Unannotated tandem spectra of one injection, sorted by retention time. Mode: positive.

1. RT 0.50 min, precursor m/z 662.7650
[
mz 121.027 abund 21
mz 126.054 abund 19
mz 138.055 abund 25
mz 151.038 abund 21
mz 167.033 abund 19
mz 179.033 abund 21
mz 186.076 abund 45
mz 189.123 abund 18
mz 197.045 abund 22
mz 204.087 abund 39
mz 214.073 abund 24
mz 215.056 abund 13
mz 256.077 abund 18
mz 270.144 abund 32
mz 274.092 abund 100
mz 288.154 abund 16
mz 292.100 abund 15
mz 377.203 abund 24
]

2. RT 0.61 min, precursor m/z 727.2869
[
mz 121.030 abund 25
mz 144.065 abund 18
mz 167.033 abund 43
mz 186.075 abund 29
mz 196.060 abund 24
mz 197.045 abund 46
mz 204.089 abund 26
mz 256.083 abund 24
mz 274.091 abund 100
mz 275.094 abund 30
mz 292.106 abund 38
mz 300.120 abund 49
mz 318.130 abund 29
mz 366.140 abund 20
mz 389.202 abund 18
mz 399.189 abund 36
mz 417.197 abund 24
mz 506.242 abund 43
]

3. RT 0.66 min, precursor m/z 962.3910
[
mz 126.055 abund 36
mz 138.056 abund 16
mz 167.035 abund 15
mz 168.066 abund 16
mz 186.077 abund 56
mz 187.081 abund 14
mz 189.085 abund 18
mz 204.086 abund 100
mz 205.091 abund 14
mz 274.090 abund 87
mz 275.096 abund 14
mz 288.156 abund 15
mz 292.102 abund 44
mz 306.167 abund 33
mz 366.138 abund 43
mz 495.180 abund 25
mz 657.232 abund 24
mz 800.335 abund 14
]

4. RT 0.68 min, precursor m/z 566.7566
[
mz 121.027 abund 16
mz 138.053 abund 29
mz 144.067 abund 24
mz 166.049 abund 15
mz 167.034 abund 29
mz 168.070 abund 18
mz 175.118 abund 19
mz 178.048 abund 18
mz 179.031 abund 23
mz 186.076 abund 28
mz 196.064 abund 17
mz 197.045 abund 33
mz 256.077 abund 15
mz 259.139 abund 20
mz 274.091 abund 48
mz 275.099 abund 18
mz 476.282 abund 100
mz 477.282 abund 21
]

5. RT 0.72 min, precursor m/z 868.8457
[
mz 138.054 abund 12
mz 167.033 abund 12
mz 168.068 abund 11
mz 179.032 abund 11
mz 186.076 abund 15
mz 204.086 abund 16
mz 214.073 abund 16
mz 217.120 abund 16
mz 256.079 abund 11
mz 274.091 abund 100
mz 275.098 abund 19
mz 292.102 abund 32
mz 495.185 abund 11
mz 555.240 abund 17
mz 573.251 abund 26
mz 574.255 abund 15
mz 603.299 abund 11
mz 789.357 abund 20
]

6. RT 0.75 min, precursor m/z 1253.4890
[
mz 126.054 abund 15
mz 138.052 abund 18
mz 168.068 abund 16
mz 186.077 abund 24
mz 204.087 abund 100
mz 274.092 abund 100
mz 292.102 abund 83
mz 293.106 abund 16
mz 306.164 abund 30
mz 307.169 abund 17
mz 352.130 abund 16
mz 366.137 abund 25
mz 495.179 abund 56
mz 496.181 abund 16
mz 800.337 abund 35
mz 948.324 abund 16
mz 962.390 abund 20
mz 1253.486 abund 16
]

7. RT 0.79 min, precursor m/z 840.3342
[
mz 121.027 abund 12
mz 126.057 abund 20
mz 138.056 abund 13
mz 167.035 abund 32
mz 179.035 abund 13
mz 186.077 abund 13
mz 197.043 abund 24
mz 204.085 abund 14
mz 214.073 abund 22
mz 217.117 abund 23
mz 274.091 abund 100
mz 275.092 abund 15
mz 292.102 abund 28
mz 310.140 abund 16
mz 480.205 abund 18
mz 516.224 abund 15
mz 732.338 abund 30
mz 733.340 abund 20
]

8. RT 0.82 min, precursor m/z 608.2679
[
mz 121.029 abund 37
mz 126.055 abund 41
mz 138.052 abund 23
mz 167.034 abund 29
mz 168.067 abund 20
mz 184.060 abund 20
mz 186.075 abund 27
mz 197.044 abund 51
mz 204.085 abund 29
mz 256.086 abund 26
mz 274.094 abund 100
mz 292.099 abund 23
mz 310.137 abund 20
mz 325.190 abund 21
mz 343.196 abund 25
mz 345.180 abund 20
mz 444.243 abund 49
mz 559.312 abund 21
]

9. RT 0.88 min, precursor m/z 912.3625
[
mz 154.049 abund 10
mz 167.032 abund 18
mz 179.033 abund 15
mz 197.044 abund 19
mz 204.086 abund 20
mz 214.070 abund 12
mz 217.118 abund 10
mz 232.079 abund 8
mz 256.081 abund 13
mz 274.092 abund 100
mz 275.095 abund 12
mz 292.103 abund 31
mz 318.161 abund 8
mz 642.271 abund 12
mz 660.285 abund 32
mz 661.289 abund 11
mz 876.397 abund 27
mz 877.397 abund 16
]

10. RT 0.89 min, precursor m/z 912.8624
[
mz 121.028 abund 9
mz 167.033 abund 10
mz 179.034 abund 10
mz 186.076 abund 9
mz 197.043 abund 15
mz 204.088 abund 16
mz 217.119 abund 12
mz 256.081 abund 14
mz 274.092 abund 100
mz 275.095 abund 12
mz 292.101 abund 27
mz 603.295 abund 10
mz 624.263 abund 9
mz 642.270 abund 16
mz 660.281 abund 24
mz 661.288 abund 11
mz 876.388 abund 35
mz 877.397 abund 12
]

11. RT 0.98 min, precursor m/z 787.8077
[
mz 121.028 abund 12
mz 126.058 abund 13
mz 138.058 abund 14
mz 167.035 abund 31
mz 168.064 abund 12
mz 179.033 abund 12
mz 186.074 abund 17
mz 197.041 abund 25
mz 204.084 abund 12
mz 214.068 abund 12
mz 256.078 abund 20
mz 274.091 abund 100
mz 292.100 abund 23
mz 314.085 abund 14
mz 399.185 abund 22
mz 605.311 abund 30
mz 606.312 abund 16
mz 627.294 abund 12
]

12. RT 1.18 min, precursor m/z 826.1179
[
mz 86.887 abund 5
mz 88.863 abund 5
mz 132.081 abund 5
mz 138.057 abund 6
mz 146.060 abund 8
mz 186.069 abund 5
mz 188.071 abund 52
mz 189.046 abund 5
mz 189.072 abund 11
mz 203.103 abund 4
mz 205.095 abund 19
mz 274.091 abund 7
mz 284.109 abund 4
mz 300.121 abund 5
mz 525.967 abund 4
mz 579.223 abund 5
mz 622.028 abund 100
mz 623.028 abund 18
]

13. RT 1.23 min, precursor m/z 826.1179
[
mz 188.071 abund 35
mz 189.072 abund 5
mz 204.087 abund 7
mz 205.096 abund 20
mz 206.101 abund 7
mz 314.084 abund 5
mz 417.195 abund 5
mz 540.004 abund 5
mz 622.027 abund 100
mz 623.029 abund 18
mz 624.022 abund 5
]

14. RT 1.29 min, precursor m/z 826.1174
[
mz 101.009 abund 5
mz 126.052 abund 6
mz 155.080 abund 4
mz 159.092 abund 10
mz 171.066 abund 4
mz 186.073 abund 6
mz 188.069 abund 41
mz 189.069 abund 5
mz 204.088 abund 5
mz 205.097 abund 21
mz 540.007 abund 5
mz 621.896 abund 8
mz 622.028 abund 100
mz 623.029 abund 19
mz 624.037 abund 7
mz 625.673 abund 4
]

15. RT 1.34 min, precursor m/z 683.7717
[
mz 122.028 abund 8
mz 130.107 abund 9
mz 138.056 abund 10
mz 167.033 abund 8
mz 171.079 abund 8
mz 179.036 abund 13
mz 186.063 abund 9
mz 203.109 abund 9
mz 204.092 abund 9
mz 317.093 abund 8
mz 318.169 abund 9
mz 398.122 abund 10
mz 416.118 abund 13
mz 521.183 abund 8
mz 540.981 abund 12
mz 607.987 abund 8
mz 622.027 abund 100
mz 623.034 abund 23
]

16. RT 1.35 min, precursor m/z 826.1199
[
mz 188.071 abund 50
mz 189.072 abund 5
mz 204.090 abund 8
mz 205.096 abund 7
mz 206.101 abund 6
mz 540.003 abund 5
mz 621.906 abund 5
mz 622.029 abund 100
mz 623.029 abund 15
]

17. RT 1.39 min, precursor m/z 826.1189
[
mz 132.078 abund 4
mz 144.083 abund 5
mz 146.060 abund 7
mz 188.070 abund 43
mz 189.076 abund 5
mz 204.091 abund 6
mz 205.097 abund 23
mz 621.917 abund 5
mz 622.028 abund 100
mz 623.031 abund 29
]

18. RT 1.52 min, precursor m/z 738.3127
[
mz 121.027 abund 23
mz 167.034 abund 28
mz 168.069 abund 17
mz 178.049 abund 14
mz 182.045 abund 17
mz 186.073 abund 15
mz 189.084 abund 23
mz 197.044 abund 29
mz 204.087 abund 23
mz 214.073 abund 24
mz 229.118 abund 25
mz 232.082 abund 14
mz 256.081 abund 16
mz 274.090 abund 100
mz 292.101 abund 33
mz 306.166 abund 24
mz 528.305 abund 21
mz 534.273 abund 41
]

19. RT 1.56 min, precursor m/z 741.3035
[
mz 121.028 abund 13
mz 126.054 abund 11
mz 167.033 abund 25
mz 189.087 abund 17
mz 197.044 abund 23
mz 201.124 abund 10
mz 204.087 abund 25
mz 219.132 abund 10
mz 229.118 abund 14
mz 256.081 abund 17
mz 274.091 abund 100
mz 275.094 abund 13
mz 292.101 abund 26
mz 306.166 abund 15
mz 316.152 abund 10
mz 399.188 abund 16
mz 534.278 abund 34
mz 535.277 abund 12
]

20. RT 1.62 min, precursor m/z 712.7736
[
mz 126.054 abund 26
mz 151.038 abund 20
mz 167.031 abund 35
mz 168.065 abund 20
mz 179.035 abund 44
mz 186.074 abund 38
mz 196.061 abund 49
mz 197.045 abund 34
mz 201.124 abund 24
mz 204.086 abund 41
mz 214.070 abund 24
mz 219.134 abund 20
mz 256.080 abund 25
mz 274.092 abund 100
mz 300.119 abund 23
mz 316.101 abund 62
mz 435.205 abund 36
mz 436.205 abund 22
]

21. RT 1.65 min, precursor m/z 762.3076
[
mz 121.028 abund 21
mz 167.034 abund 39
mz 179.034 abund 39
mz 186.076 abund 35
mz 189.085 abund 23
mz 197.045 abund 34
mz 204.086 abund 36
mz 256.079 abund 18
mz 274.091 abund 100
mz 275.092 abund 38
mz 292.101 abund 35
mz 306.162 abund 29
mz 316.101 abund 55
mz 316.148 abund 18
mz 334.117 abund 18
mz 399.187 abund 23
mz 534.276 abund 43
mz 535.286 abund 21
]

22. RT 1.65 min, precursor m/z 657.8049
[
mz 126.054 abund 38
mz 144.066 abund 26
mz 167.033 abund 43
mz 168.067 abund 26
mz 186.075 abund 49
mz 196.061 abund 54
mz 197.046 abund 35
mz 204.085 abund 27
mz 215.051 abund 27
mz 215.139 abund 94
mz 230.112 abund 31
mz 238.070 abund 34
mz 274.092 abund 100
mz 292.098 abund 29
mz 325.188 abund 41
mz 343.196 abund 25
mz 444.244 abund 75
mz 641.374 abund 24
]

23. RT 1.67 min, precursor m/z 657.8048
[
mz 121.029 abund 42
mz 138.054 abund 32
mz 167.034 abund 31
mz 179.035 abund 34
mz 186.075 abund 29
mz 197.046 abund 52
mz 204.086 abund 33
mz 212.104 abund 27
mz 215.139 abund 100
mz 230.111 abund 29
mz 232.083 abund 25
mz 274.090 abund 96
mz 316.186 abund 26
mz 325.185 abund 26
mz 331.163 abund 41
mz 426.232 abund 24
mz 444.243 abund 65
mz 445.247 abund 30
]

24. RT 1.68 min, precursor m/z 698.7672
[
mz 104.053 abund 9
mz 121.029 abund 11
mz 126.054 abund 12
mz 167.034 abund 33
mz 179.033 abund 10
mz 186.076 abund 13
mz 197.044 abund 27
mz 204.087 abund 21
mz 215.055 abund 11
mz 247.111 abund 20
mz 256.080 abund 10
mz 274.092 abund 100
mz 275.094 abund 14
mz 292.102 abund 34
mz 316.132 abund 19
mz 334.141 abund 11
mz 446.258 abund 10
mz 449.206 abund 16
]

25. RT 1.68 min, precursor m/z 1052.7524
[
mz 121.027 abund 7
mz 126.054 abund 10
mz 138.053 abund 18
mz 144.067 abund 7
mz 167.034 abund 25
mz 168.067 abund 11
mz 179.033 abund 9
mz 186.076 abund 21
mz 197.044 abund 22
mz 204.086 abund 60
mz 215.056 abund 11
mz 256.083 abund 10
mz 274.091 abund 100
mz 275.095 abund 13
mz 292.101 abund 52
mz 366.137 abund 11
mz 495.181 abund 12
mz 657.228 abund 8
]

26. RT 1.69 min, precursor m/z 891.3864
[
mz 126.054 abund 24
mz 138.054 abund 15
mz 144.065 abund 31
mz 168.064 abund 15
mz 186.075 abund 69
mz 197.042 abund 13
mz 204.086 abund 100
mz 205.093 abund 21
mz 256.080 abund 8
mz 274.091 abund 32
mz 292.101 abund 8
mz 366.137 abund 37
mz 472.238 abund 60
mz 473.242 abund 17
mz 559.270 abund 11
mz 685.376 abund 10
mz 759.387 abund 46
mz 760.390 abund 20
]

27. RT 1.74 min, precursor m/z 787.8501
[
mz 121.029 abund 24
mz 138.055 abund 34
mz 151.040 abund 22
mz 167.036 abund 36
mz 179.034 abund 36
mz 186.076 abund 21
mz 197.044 abund 30
mz 204.086 abund 63
mz 214.075 abund 21
mz 217.114 abund 32
mz 232.080 abund 22
mz 274.091 abund 100
mz 275.091 abund 21
mz 292.102 abund 41
mz 366.142 abund 34
mz 411.262 abund 23
mz 627.370 abund 42
mz 628.377 abund 36
]

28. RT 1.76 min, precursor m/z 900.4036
[
mz 126.053 abund 14
mz 138.056 abund 13
mz 166.051 abund 9
mz 167.034 abund 20
mz 168.067 abund 13
mz 179.034 abund 13
mz 186.075 abund 23
mz 196.063 abund 9
mz 197.045 abund 24
mz 204.088 abund 34
mz 215.058 abund 14
mz 256.081 abund 14
mz 274.092 abund 100
mz 275.093 abund 16
mz 292.101 abund 38
mz 638.351 abund 12
mz 852.481 abund 50
mz 853.485 abund 13
]

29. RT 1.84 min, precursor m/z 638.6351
[
mz 121.028 abund 42
mz 126.056 abund 25
mz 138.055 abund 14
mz 151.039 abund 18
mz 167.034 abund 45
mz 179.033 abund 17
mz 186.075 abund 29
mz 196.061 abund 22
mz 197.044 abund 38
mz 204.085 abund 19
mz 214.071 abund 24
mz 215.056 abund 12
mz 215.139 abund 22
mz 232.081 abund 18
mz 256.080 abund 22
mz 274.091 abund 100
mz 275.094 abund 12
mz 292.101 abund 26
]

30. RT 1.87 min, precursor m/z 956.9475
[
mz 126.054 abund 9
mz 138.055 abund 6
mz 167.034 abund 16
mz 179.033 abund 6
mz 186.076 abund 11
mz 197.044 abund 11
mz 204.086 abund 20
mz 214.071 abund 5
mz 215.055 abund 8
mz 215.140 abund 9
mz 232.080 abund 7
mz 256.082 abund 9
mz 274.091 abund 100
mz 275.095 abund 14
mz 292.102 abund 35
mz 293.106 abund 6
mz 495.183 abund 8
mz 751.434 abund 13
]

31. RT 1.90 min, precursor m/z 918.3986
[
mz 167.035 abund 17
mz 170.082 abund 11
mz 179.035 abund 17
mz 186.076 abund 20
mz 196.057 abund 12
mz 204.089 abund 40
mz 214.073 abund 13
mz 274.093 abund 100
mz 275.092 abund 22
mz 292.103 abund 45
mz 294.180 abund 15
mz 366.132 abund 14
mz 376.177 abund 13
mz 495.185 abund 12
mz 545.291 abund 36
mz 546.292 abund 17
mz 888.465 abund 29
mz 889.483 abund 16
]

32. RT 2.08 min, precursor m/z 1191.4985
[
mz 337.252 abund 10
mz 462.266 abund 100
mz 463.269 abund 24
mz 464.266 abund 8
mz 478.261 abund 5
mz 480.277 abund 69
mz 481.279 abund 21
mz 482.276 abund 5
mz 498.287 abund 62
mz 499.290 abund 18
mz 516.298 abund 13
mz 517.301 abund 4
mz 1013.579 abund 13
mz 1014.579 abund 7
mz 1031.588 abund 10
mz 1032.591 abund 9
mz 1111.541 abund 8
mz 1112.546 abund 5
]

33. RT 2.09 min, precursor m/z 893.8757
[
mz 319.242 abund 6
mz 337.252 abund 21
mz 338.254 abund 5
mz 462.266 abund 100
mz 463.268 abund 28
mz 464.266 abund 7
mz 480.276 abund 38
mz 481.280 abund 15
mz 498.286 abund 25
mz 499.290 abund 8
mz 516.295 abund 4
]

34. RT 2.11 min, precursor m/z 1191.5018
[
mz 128.019 abund 9
mz 165.081 abund 8
mz 182.066 abund 9
mz 319.233 abund 9
mz 320.251 abund 9
mz 337.252 abund 11
mz 407.180 abund 8
mz 462.267 abund 60
mz 463.269 abund 21
mz 480.275 abund 100
mz 481.279 abund 24
mz 483.266 abund 9
mz 498.210 abund 11
mz 498.283 abund 50
mz 499.283 abund 16
mz 516.299 abund 11
mz 1031.589 abund 11
mz 1032.593 abund 12
]

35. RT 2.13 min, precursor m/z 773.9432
[
mz 126.022 abund 46
mz 161.132 abund 5
mz 208.063 abund 6
mz 319.241 abund 7
mz 337.252 abund 26
mz 338.255 abund 7
mz 355.262 abund 18
mz 356.265 abund 5
mz 450.266 abund 4
mz 462.266 abund 54
mz 463.268 abund 18
mz 464.267 abund 5
mz 480.277 abund 100
mz 481.279 abund 32
mz 482.276 abund 8
mz 498.286 abund 12
mz 499.289 abund 5
]

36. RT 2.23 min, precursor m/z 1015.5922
[
mz 319.242 abund 4
mz 337.252 abund 22
mz 338.255 abund 6
mz 462.266 abund 100
mz 463.269 abund 32
mz 464.272 abund 13
mz 480.278 abund 43
mz 481.278 abund 15
mz 498.286 abund 25
mz 499.289 abund 9
mz 516.297 abund 9
]

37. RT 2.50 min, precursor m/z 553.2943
[
mz 85.027 abund 18
mz 91.056 abund 21
mz 105.071 abund 24
mz 119.086 abund 16
mz 122.028 abund 14
mz 129.068 abund 13
mz 130.050 abund 34
mz 133.101 abund 19
mz 143.085 abund 13
mz 144.104 abund 14
mz 145.103 abund 29
mz 147.118 abund 18
mz 161.129 abund 16
mz 164.036 abund 15
mz 187.146 abund 16
mz 201.161 abund 15
mz 331.193 abund 23
mz 553.292 abund 100
]

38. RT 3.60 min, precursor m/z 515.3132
[
mz 86.096 abund 5
mz 104.107 abund 44
mz 146.982 abund 30
mz 313.273 abund 29
mz 459.247 abund 100
mz 460.251 abund 12
mz 478.329 abund 5
]

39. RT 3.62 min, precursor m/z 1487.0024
[
mz 104.107 abund 8
mz 184.073 abund 10
mz 496.340 abund 100
mz 497.343 abund 26
mz 498.345 abund 4
mz 991.670 abund 48
mz 992.674 abund 25
mz 993.679 abund 7
]

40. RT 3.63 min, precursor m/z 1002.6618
[
mz 104.107 abund 34
mz 184.073 abund 39
mz 459.247 abund 26
mz 460.250 abund 6
mz 478.330 abund 8
mz 496.339 abund 100
mz 497.342 abund 31
mz 518.321 abund 77
mz 519.324 abund 20
mz 991.673 abund 13
mz 992.668 abund 9
]

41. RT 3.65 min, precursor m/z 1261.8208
[
mz 104.107 abund 52
mz 184.071 abund 20
mz 459.248 abund 26
mz 460.252 abund 8
mz 496.339 abund 12
mz 497.339 abund 8
mz 510.355 abund 5
mz 518.320 abund 100
mz 519.324 abund 27
mz 520.307 abund 7
mz 760.578 abund 5
mz 1013.649 abund 20
mz 1014.650 abund 19
mz 1256.925 abund 5
]

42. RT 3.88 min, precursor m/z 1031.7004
[
mz 104.106 abund 42
mz 105.110 abund 5
mz 184.072 abund 91
mz 459.249 abund 8
mz 485.269 abund 11
mz 492.312 abund 6
mz 493.350 abund 5
mz 504.343 abund 7
mz 510.355 abund 100
mz 511.358 abund 34
mz 512.371 abund 6
mz 518.318 abund 6
mz 522.270 abund 6
mz 522.354 abund 98
mz 523.359 abund 30
mz 524.365 abund 8
mz 544.334 abund 15
mz 1031.697 abund 20
]

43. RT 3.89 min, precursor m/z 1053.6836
[
mz 104.106 abund 57
mz 105.110 abund 7
mz 184.071 abund 14
mz 185.078 abund 6
mz 473.264 abund 41
mz 474.266 abund 8
mz 485.262 abund 39
mz 486.265 abund 12
mz 522.357 abund 25
mz 523.354 abund 10
mz 524.365 abund 6
mz 532.338 abund 87
mz 533.340 abund 31
mz 534.332 abund 6
mz 544.336 abund 100
mz 545.342 abund 39
mz 546.325 abund 7
mz 1053.685 abund 26
]

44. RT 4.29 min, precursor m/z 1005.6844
[
mz 104.106 abund 20
mz 184.074 abund 41
mz 487.280 abund 4
mz 506.357 abund 12
mz 524.370 abund 100
mz 525.373 abund 34
mz 526.286 abund 4
mz 526.372 abund 5
]

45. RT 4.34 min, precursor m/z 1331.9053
[
mz 104.107 abund 47
mz 487.281 abund 21
mz 488.285 abund 7
mz 524.371 abund 5
mz 538.387 abund 5
mz 546.354 abund 100
mz 547.354 abund 34
mz 548.358 abund 5
mz 1069.713 abund 23
mz 1070.720 abund 17
mz 1071.715 abund 6
]

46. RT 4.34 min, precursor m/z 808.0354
[
mz 86.099 abund 6
mz 104.107 abund 58
mz 105.111 abund 5
mz 146.981 abund 18
mz 184.073 abund 13
mz 341.301 abund 8
mz 487.278 abund 100
mz 488.281 abund 27
mz 489.283 abund 7
mz 546.352 abund 81
mz 547.357 abund 30
mz 548.356 abund 7
]

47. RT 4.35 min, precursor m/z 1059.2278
[
mz 86.094 abund 8
mz 104.107 abund 91
mz 184.073 abund 36
mz 487.208 abund 6
mz 487.276 abund 26
mz 506.360 abund 9
mz 507.342 abund 6
mz 524.370 abund 100
mz 525.376 abund 35
mz 526.377 abund 8
mz 536.375 abund 9
mz 546.197 abund 7
mz 546.352 abund 80
mz 547.353 abund 38
mz 548.363 abund 8
mz 627.452 abund 6
mz 1047.731 abund 19
mz 1048.730 abund 7
]

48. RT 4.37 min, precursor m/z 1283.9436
[
mz 86.100 abund 4
mz 87.100 abund 4
mz 104.106 abund 18
mz 146.983 abund 4
mz 184.073 abund 100
mz 185.071 abund 6
mz 227.009 abund 5
mz 472.033 abund 4
mz 487.289 abund 8
mz 524.371 abund 41
mz 525.379 abund 6
mz 546.355 abund 23
mz 547.346 abund 6
mz 760.581 abund 31
mz 761.583 abund 11
mz 762.585 abund 7
mz 1283.945 abund 18
]

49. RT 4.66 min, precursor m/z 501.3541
[
mz 53.998 abund 4
mz 168.063 abund 4
mz 184.071 abund 4
mz 250.025 abund 3
mz 253.129 abund 3
mz 336.144 abund 4
mz 461.262 abund 3
mz 499.348 abund 4
mz 501.356 abund 100
]

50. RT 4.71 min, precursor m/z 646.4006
[
mz 166.094 abund 6
mz 184.072 abund 4
mz 199.021 abund 13
mz 469.365 abund 100
mz 470.368 abund 32
mz 471.374 abund 8
mz 646.398 abund 5
]

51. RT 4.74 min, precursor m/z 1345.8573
[
mz 138.051 abund 7
mz 145.077 abund 5
mz 186.075 abund 30
mz 187.078 abund 9
mz 204.087 abund 56
mz 205.089 abund 14
mz 366.139 abund 100
mz 367.142 abund 13
mz 368.143 abund 7
mz 656.605 abund 5
mz 782.576 abund 4
mz 783.562 abund 5
]

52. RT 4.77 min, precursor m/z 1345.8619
[
mz 138.057 abund 8
mz 144.067 abund 8
mz 168.061 abund 10
mz 186.077 abund 44
mz 204.087 abund 86
mz 205.091 abund 14
mz 366.139 abund 100
mz 367.143 abund 14
mz 638.607 abund 5
mz 656.616 abund 4
mz 657.620 abund 4
mz 808.594 abund 4
]

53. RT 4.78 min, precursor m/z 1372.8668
[
mz 126.056 abund 6
mz 138.053 abund 6
mz 144.062 abund 11
mz 168.064 abund 6
mz 186.077 abund 45
mz 187.081 abund 5
mz 204.087 abund 84
mz 205.091 abund 9
mz 366.138 abund 100
mz 367.139 abund 18
mz 682.625 abund 6
mz 683.645 abund 5
mz 783.582 abund 8
]

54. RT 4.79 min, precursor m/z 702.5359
[
mz 89.063 abund 8
mz 95.083 abund 8
mz 98.061 abund 9
mz 133.085 abund 38
mz 174.958 abund 8
mz 177.116 abund 14
mz 184.074 abund 100
mz 185.078 abund 13
mz 186.078 abund 10
mz 219.133 abund 11
mz 223.162 abund 9
mz 300.252 abund 8
mz 340.293 abund 13
mz 467.320 abund 8
mz 503.301 abund 11
mz 516.841 abund 8
mz 611.858 abund 8
mz 627.393 abund 9
]

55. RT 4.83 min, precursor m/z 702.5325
[
mz 89.038 abund 9
mz 133.085 abund 14
mz 144.064 abund 8
mz 177.109 abund 14
mz 184.075 abund 100
mz 186.073 abund 13
mz 225.005 abund 8
mz 226.953 abund 8
mz 254.199 abund 8
mz 256.247 abund 9
mz 257.124 abund 9
mz 266.283 abund 10
mz 340.289 abund 10
mz 344.113 abund 9
mz 366.082 abund 11
mz 503.324 abund 8
mz 619.418 abund 9
mz 624.384 abund 10
]

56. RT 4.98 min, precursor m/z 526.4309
[
mz 95.079 abund 6
mz 104.108 abund 14
mz 124.999 abund 8
mz 133.085 abund 23
mz 166.067 abund 7
mz 177.108 abund 10
mz 184.073 abund 100
mz 185.076 abund 12
mz 212.234 abund 6
mz 252.879 abund 6
mz 282.282 abund 8
mz 290.105 abund 7
mz 297.282 abund 10
mz 300.288 abund 13
mz 327.172 abund 6
mz 327.203 abund 10
mz 468.207 abund 6
mz 485.277 abund 7
]

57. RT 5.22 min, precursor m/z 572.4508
[
mz 104.099 abund 7
mz 104.113 abund 10
mz 125.095 abund 9
mz 146.984 abund 16
mz 171.097 abund 9
mz 190.080 abund 7
mz 201.119 abund 7
mz 215.127 abund 100
mz 216.130 abund 19
mz 283.261 abund 84
mz 284.267 abund 26
mz 316.288 abund 8
mz 344.309 abund 7
mz 504.350 abund 7
mz 515.310 abund 31
mz 516.321 abund 9
mz 517.301 abund 8
mz 572.451 abund 16
]

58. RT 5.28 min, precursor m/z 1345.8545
[
mz 126.055 abund 6
mz 127.046 abund 5
mz 138.056 abund 8
mz 144.064 abund 6
mz 184.075 abund 6
mz 186.075 abund 29
mz 204.086 abund 68
mz 205.090 abund 10
mz 366.139 abund 100
mz 367.142 abund 16
mz 368.143 abund 5
mz 638.608 abund 5
mz 656.616 abund 5
]

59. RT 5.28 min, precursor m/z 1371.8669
[
mz 138.056 abund 7
mz 144.064 abund 6
mz 186.076 abund 29
mz 187.080 abund 6
mz 204.086 abund 74
mz 205.088 abund 8
mz 366.060 abund 5
mz 366.139 abund 100
mz 367.143 abund 15
mz 368.141 abund 5
mz 682.633 abund 7
mz 684.649 abund 4
mz 782.555 abund 4
mz 1367.826 abund 4
mz 1368.833 abund 4
]

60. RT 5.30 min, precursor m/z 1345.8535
[
mz 126.056 abund 5
mz 138.055 abund 7
mz 144.067 abund 6
mz 168.065 abund 4
mz 186.077 abund 46
mz 187.078 abund 7
mz 204.086 abund 51
mz 205.090 abund 8
mz 366.138 abund 100
mz 367.141 abund 15
mz 656.621 abund 7
]

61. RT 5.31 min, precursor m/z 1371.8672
[
mz 126.056 abund 10
mz 138.056 abund 6
mz 144.065 abund 4
mz 186.075 abund 28
mz 204.088 abund 66
mz 205.087 abund 9
mz 366.139 abund 100
mz 367.144 abund 20
mz 368.141 abund 5
mz 1368.852 abund 5
]

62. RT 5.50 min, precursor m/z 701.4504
[
mz 184.072 abund 33
mz 339.285 abund 8
mz 373.210 abund 100
mz 374.150 abund 4
mz 374.212 abund 16
mz 375.215 abund 4
mz 517.363 abund 7
mz 517.394 abund 5
mz 564.538 abund 5
]

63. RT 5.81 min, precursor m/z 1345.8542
[
mz 138.056 abund 5
mz 144.064 abund 7
mz 168.066 abund 8
mz 186.076 abund 33
mz 204.087 abund 79
mz 205.089 abund 9
mz 366.138 abund 100
mz 367.140 abund 8
]

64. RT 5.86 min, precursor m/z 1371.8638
[
mz 126.054 abund 4
mz 138.053 abund 5
mz 144.066 abund 11
mz 168.065 abund 7
mz 186.077 abund 57
mz 204.087 abund 88
mz 205.088 abund 9
mz 366.139 abund 100
mz 367.141 abund 17
mz 368.143 abund 5
mz 682.633 abund 7
mz 683.647 abund 5
mz 782.569 abund 8
mz 808.586 abund 4
mz 1367.838 abund 5
mz 1368.857 abund 8
mz 1369.827 abund 6
]

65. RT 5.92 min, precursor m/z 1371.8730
[
mz 126.053 abund 7
mz 138.057 abund 5
mz 144.060 abund 6
mz 168.067 abund 10
mz 186.077 abund 24
mz 204.087 abund 56
mz 205.092 abund 6
mz 206.083 abund 5
mz 366.139 abund 100
mz 367.139 abund 13
mz 368.115 abund 5
mz 682.635 abund 4
mz 783.580 abund 4
mz 1367.857 abund 6
mz 1368.845 abund 6
mz 1369.853 abund 7
]

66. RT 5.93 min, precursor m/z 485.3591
[
mz 140.058 abund 6
mz 150.131 abund 8
mz 184.072 abund 8
mz 189.046 abund 7
mz 216.069 abund 7
mz 351.213 abund 6
mz 423.187 abund 5
mz 429.359 abund 7
mz 483.382 abund 6
mz 485.358 abund 100
]

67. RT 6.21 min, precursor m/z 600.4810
[
mz 111.048 abund 7
mz 137.086 abund 7
mz 149.118 abund 7
mz 153.100 abund 7
mz 161.130 abund 10
mz 169.105 abund 6
mz 178.046 abund 7
mz 185.875 abund 7
mz 188.007 abund 7
mz 204.075 abund 7
mz 215.129 abund 67
mz 216.124 abund 8
mz 311.293 abund 100
mz 312.296 abund 15
mz 313.300 abund 9
mz 476.013 abund 7
mz 496.275 abund 6
mz 600.485 abund 13
]

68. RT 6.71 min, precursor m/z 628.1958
[
mz 223.063 abund 75
mz 224.064 abund 26
mz 225.045 abund 46
mz 226.046 abund 22
mz 281.051 abund 22
mz 285.009 abund 29
mz 286.010 abund 22
mz 299.059 abund 74
mz 300.059 abund 24
mz 303.020 abund 45
mz 304.024 abund 26
mz 355.070 abund 100
mz 356.066 abund 26
mz 357.066 abund 27
mz 359.028 abund 62
mz 371.103 abund 26
mz 373.082 abund 22
mz 429.079 abund 23
]

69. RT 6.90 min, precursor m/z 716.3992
[
mz 91.053 abund 8
mz 111.043 abund 9
mz 119.086 abund 100
mz 120.086 abund 6
mz 129.056 abund 5
mz 133.065 abund 21
mz 171.015 abund 9
mz 184.073 abund 17
mz 237.101 abund 5
mz 251.114 abund 8
mz 252.116 abund 5
mz 263.127 abund 6
mz 285.166 abund 6
mz 303.180 abund 15
mz 304.180 abund 6
mz 351.141 abund 5
mz 395.209 abund 7
mz 699.368 abund 5
]

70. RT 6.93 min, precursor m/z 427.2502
[
mz 179.002 abund 42
mz 180.983 abund 30
mz 194.995 abund 40
mz 197.012 abund 67
mz 198.993 abund 25
mz 214.985 abund 34
mz 217.001 abund 46
mz 218.006 abund 29
mz 229.000 abund 58
mz 231.016 abund 32
mz 232.996 abund 100
mz 233.999 abund 29
mz 247.013 abund 78
mz 248.016 abund 26
mz 248.995 abund 25
mz 265.075 abund 42
mz 281.068 abund 32
mz 427.252 abund 47
]

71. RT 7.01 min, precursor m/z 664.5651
[
mz 124.089 abund 9
mz 152.071 abund 13
mz 236.227 abund 9
mz 237.232 abund 9
mz 250.253 abund 11
mz 264.267 abund 12
mz 282.285 abund 14
mz 311.255 abund 12
mz 334.297 abund 8
mz 360.316 abund 18
mz 362.279 abund 9
mz 404.348 abund 10
mz 415.205 abund 8
mz 600.569 abund 59
mz 601.510 abund 10
mz 601.566 abund 12
mz 662.495 abund 9
mz 664.569 abund 100
]

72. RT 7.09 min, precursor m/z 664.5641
[
mz 121.080 abund 8
mz 178.123 abund 9
mz 184.074 abund 9
mz 191.103 abund 8
mz 228.136 abund 9
mz 252.268 abund 13
mz 311.289 abund 8
mz 343.187 abund 8
mz 388.346 abund 8
mz 415.240 abund 19
mz 416.256 abund 11
mz 445.283 abund 25
mz 461.408 abund 8
mz 489.432 abund 9
mz 600.574 abund 23
mz 601.570 abund 21
mz 662.474 abund 9
mz 664.562 abund 100
]

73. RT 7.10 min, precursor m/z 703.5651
[
mz 98.988 abund 5
mz 117.091 abund 5
mz 165.092 abund 8
mz 167.053 abund 5
mz 184.073 abund 100
mz 185.076 abund 9
mz 186.123 abund 4
mz 223.063 abund 6
mz 254.250 abund 12
mz 299.068 abund 6
mz 322.209 abund 5
mz 355.035 abund 4
mz 355.073 abund 11
mz 359.029 abund 8
mz 360.028 abund 6
mz 438.279 abund 5
mz 447.300 abund 5
mz 564.352 abund 5
]

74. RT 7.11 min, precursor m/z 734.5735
[
mz 125.000 abund 6
mz 184.073 abund 100
mz 252.277 abund 6
mz 264.267 abund 21
mz 265.255 abund 7
mz 272.261 abund 6
mz 282.221 abund 6
mz 282.280 abund 45
mz 300.293 abund 7
mz 505.326 abund 7
mz 536.507 abund 11
mz 537.505 abund 8
mz 554.516 abund 29
mz 555.515 abund 10
mz 572.522 abund 11
mz 628.427 abund 6
mz 676.597 abund 6
mz 732.550 abund 6
]

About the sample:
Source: Mus musculus
MS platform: impact
This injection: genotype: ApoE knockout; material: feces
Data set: ApoE-Knockout Mice Hypoxia Antibiotics
